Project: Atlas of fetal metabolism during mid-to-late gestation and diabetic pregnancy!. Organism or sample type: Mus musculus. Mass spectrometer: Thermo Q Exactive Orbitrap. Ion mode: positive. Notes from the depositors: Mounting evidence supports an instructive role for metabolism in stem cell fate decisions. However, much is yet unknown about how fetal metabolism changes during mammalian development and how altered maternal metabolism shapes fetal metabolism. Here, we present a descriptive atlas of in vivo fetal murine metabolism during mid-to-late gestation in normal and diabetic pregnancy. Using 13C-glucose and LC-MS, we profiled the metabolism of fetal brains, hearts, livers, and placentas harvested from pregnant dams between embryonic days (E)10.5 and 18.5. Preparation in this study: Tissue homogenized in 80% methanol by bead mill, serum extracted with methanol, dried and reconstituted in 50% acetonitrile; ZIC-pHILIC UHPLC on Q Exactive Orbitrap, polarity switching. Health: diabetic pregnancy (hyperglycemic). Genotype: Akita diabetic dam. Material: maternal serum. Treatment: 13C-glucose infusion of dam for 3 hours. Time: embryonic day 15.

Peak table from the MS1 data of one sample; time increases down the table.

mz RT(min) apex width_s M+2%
119.0395 20.96 1.4e5 308 -
197.0163 20.96 1.2e5 262 -
219.9820 20.96 4.9e4 249 -
212.0610 20.96 4.4e4 89 -
233.9668 20.96 3.4e4 247 -
340.9143 20.96 2.9e4 248 -
216.0471 20.96 2.1e4 238 -
215.0154 20.96 1.3e4 268 -
316.9898 20.96 7.4e3 238 -
275.9922 20.96 5.2e3 170 -
199.0134 20.96 4.9e3 174 -
376.9369 20.96 4.7e3 72 -
462.8553 20.96 4.6e3 214 -
663.9656 20.96 3.8e3 32 -
196.9663 21.02 1.9e4 245 -
308.9983 21.02 7.2e3 212 -
252.9899 21.02 5.7e3 206 -
285.1986 21.02 4.5e3 142 -
390.0110 21.02 4.5e3 156 -
187.0956 21.02 4.1e3 68 -
275.9557 21.08 7.1e3 234 -
359.9164 21.08 4.5e3 127 -
212.1202 21.08 4.3e3 25 -
416.9207 21.08 3.4e3 25 -
163.0289 21.13 2.2e4 312 -
212.0527 21.13 1.2e4 118 -
360.9007 21.13 8.2e3 224 -
419.8909 21.13 7.8e3 244 -
200.9501 21.13 6.0e3 228 -
171.1717 21.13 5.3e3 90 -
152.0701 21.13 4.8e3 285 -
178.9556 21.13 4.6e3 174 -
177.0855 21.13 4.5e3 89 -
101.0711 21.13 4.0e3 82 -
376.9001 21.13 3.9e3 61 -
297.9243 21.19 4.0e3 46 -
216.1227 21.19 3.6e3 50 -
212.0682 21.25 5.4e3 74 -
138.0546 21.25 5.3e3 270 -
159.1013 21.25 4.4e3 88 -
102.0551 21.31 2.3e4 376 -
188.1751 21.31 1.5e4 123 -
84.0447 21.31 5.9e3 288 -
336.9509 21.31 5.5e3 181 -
232.1175 21.31 3.6e3 28 -
81.0174 21.37 7.1e3 308 -
120.0235 21.43 1.9e4 312 -
338.8931 21.43 5.8e3 206 -
134.0806 21.43 4.6e3 270 -
277.9564 21.49 2.3e4 247 -
454.8668 21.49 6.7e3 223 -
244.9321 21.49 4.4e3 74 -
111.0805 21.49 3.9e3 63 -
171.1200 21.49 3.4e3 21 -
212.1781 21.55 3.8e4 50 -
471.8815 21.55 8.2e3 219 -
355.9447 21.55 6.5e3 220 -
293.0964 21.55 6.5e3 242 -
295.9659 21.55 4.3e3 46 -
300.9217 21.60 2.1e4 258 -
538.8371 21.60 1.3e4 244 -
347.9798 21.60 1.0e4 218 -
135.0801 21.60 5.9e3 285 -
466.9259 21.60 5.7e3 177 -
252.9770 21.60 5.1e3 113 -
161.0917 21.60 3.8e3 80 -
118.0055 21.66 7.2e3 238 -
254.0625 21.66 5.0e3 156 -
416.9207 21.66 3.7e3 32 -
234.9662 21.66 3.7e3 59 -
158.0000 21.66 3.6e3 35 -
212.0105 21.72 3.5e4 35 -
277.9682 21.72 7.8e3 220 -
145.0490 21.72 6.5e3 241 -
437.8940 21.72 6.4e3 220 -
210.0605 21.72 6.1e3 231 -
176.9610 21.72 4.6e3 145 -
196.1172 21.72 4.2e3 60 -
331.0008 21.72 3.6e3 28 -
278.9267 21.78 8.1e3 235 -
251.9923 21.78 7.4e3 220 -
308.0896 21.78 6.8e3 246 -
101.0598 21.78 3.9e3 18 -
199.9969 21.84 6.0e3 220 -
212.1755 21.90 4.6e4 113 -
212.1375 21.90 9.6e3 52 -
171.1722 21.90 5.2e3 21 -
189.1225 21.90 3.7e3 70 -
338.9061 21.90 3.6e3 41 -
142.0051 21.95 2.9e4 252 -
274.9584 21.95 1.2e4 244 -
554.8112 21.95 6.6e3 242 -
379.8983 21.95 5.6e3 216 -
221.9787 21.95 4.9e3 217 -
476.8503 21.95 4.3e3 59 -
297.9244 21.95 4.0e3 55 -
206.1018 21.95 3.9e3 35 -
188.1641 21.95 3.5e3 42 -
460.8599 21.95 3.5e3 38 -
178.9681 22.01 2.2e4 238 -
